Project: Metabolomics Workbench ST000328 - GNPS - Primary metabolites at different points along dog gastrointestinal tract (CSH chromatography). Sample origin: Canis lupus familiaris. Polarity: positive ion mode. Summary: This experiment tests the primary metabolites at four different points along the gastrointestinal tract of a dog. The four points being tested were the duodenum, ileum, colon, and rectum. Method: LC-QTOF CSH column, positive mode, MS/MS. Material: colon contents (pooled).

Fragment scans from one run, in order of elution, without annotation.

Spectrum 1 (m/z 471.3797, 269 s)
mass_to_charge: [97.9441,100.9787,121.0715,127.0581,132.9867,177.0854,185.0944,207.0949,247.1264,249.8587,253.1386,281.0190,358.0718,390.1838,425.0480,437.2961,458.3841,471.3799]
intensity: [168,150,119,123,112,999,279,366,555,305,248,111,131,198,113,181,119,779]

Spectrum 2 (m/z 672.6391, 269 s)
mass_to_charge: [100.0861,107.8459,133.8360,214.8114,232.9951,281.8141,320.2941,322.3121,322.3622,339.1692,405.1309,502.3593,506.4615,514.0127,530.8690,556.2584,624.8348,672.6436]
intensity: [54,34,33,30,30,31,151,142,30,32,30,32,38,38,47,29,32,999]

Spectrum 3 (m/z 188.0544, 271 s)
mass_to_charge: [93.0562,93.1053,106.0630,106.0907,108.0760,108.9107,146.0924]
intensity: [584,84,741,227,999,79,61]

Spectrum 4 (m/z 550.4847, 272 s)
mass_to_charge: [59.0477,69.0728,85.0991,95.0833,103.0756,111.1190,113.0955,134.0988,165.0914,191.1076,193.1231,267.1647]
intensity: [98,42,56,71,61,45,71,66,999,178,133,83]

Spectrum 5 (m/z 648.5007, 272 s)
mass_to_charge: [73.0678,202.1192,223.1690,269.1973,364.1737,378.2398,441.9683,451.3782,467.0457,537.0283,570.0936,602.4540,615.4567,615.5376,616.4507,630.4772,630.7359,631.4888]
intensity: [507,530,576,147,217,129,202,121,105,123,130,113,527,146,225,999,122,190]

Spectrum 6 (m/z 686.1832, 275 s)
mass_to_charge: [87.9455,117.0863,207.0394,223.0676,266.0775,266.9943,281.0579,281.1006,297.0765,297.1121,306.3091,343.1810,355.0677,371.0973,430.0928,505.9968,540.4147,543.5300]
intensity: [47,57,77,262,51,71,242,99,146,76,55,91,999,137,132,84,47,43]

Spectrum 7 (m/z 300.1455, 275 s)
mass_to_charge: [49.0603,56.0480,57.9424,93.0582,93.0908,106.0662,112.9156,134.1357,139.9382,147.0301,149.0487,175.1378,196.1588,211.9664,213.2049,244.8291,258.2282,300.1437]
intensity: [59,155,96,124,57,681,95,59,78,103,73,59,71,55,87,60,66,999]

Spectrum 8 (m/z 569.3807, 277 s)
mass_to_charge: [59.0553,103.1099,114.0055,115.0381,186.9795,208.0407,208.0794,285.7299,298.3009,299.7720,309.8190,333.1207,399.3248,408.1422,472.9351,537.6268,564.1103,569.3837]
intensity: [96,53,171,114,47,55,47,55,44,40,39,44,131,43,57,46,119,999]

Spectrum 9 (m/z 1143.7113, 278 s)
mass_to_charge: [102.0951,328.8484,367.8304,379.2559,455.2302,517.3157,532.3926,534.7148,540.2423,625.8014,690.5869,704.8986,705.0173,901.4915,1098.6317,1100.2649,1136.0862,1143.7065]
intensity: [33,24,50,10,30,11,11,10,11,59,11,101,12,16,12,13,14,999]

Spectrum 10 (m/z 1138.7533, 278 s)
mass_to_charge: [226.9532,227.0605,319.3755,388.4376,430.1427,608.4901,619.2361,729.3162,730.3142,731.4320,737.3322,785.3527,786.3325,832.5208,841.3883,897.4728,1093.5686,1138.7572]
intensity: [57,37,86,39,35,48,59,108,57,136,35,296,40,43,132,83,43,999]

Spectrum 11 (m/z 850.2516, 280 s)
mass_to_charge: [223.0613,281.0545,297.0802,341.0132,355.0692,371.0966,372.1108,429.0904,445.1262,503.1139]
intensity: [96,219,52,185,999,424,54,228,237,60]

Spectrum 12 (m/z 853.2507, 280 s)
mass_to_charge: [73.0425,223.0722,281.0490,282.0496,283.0532,284.0472,299.0872,343.0101,355.0840,356.0648,357.0586,371.1061,372.1080,373.1046,374.0814,415.0265,432.0843,468.3570]
intensity: [375,199,283,443,278,253,168,249,232,999,497,305,536,302,230,239,212,169]
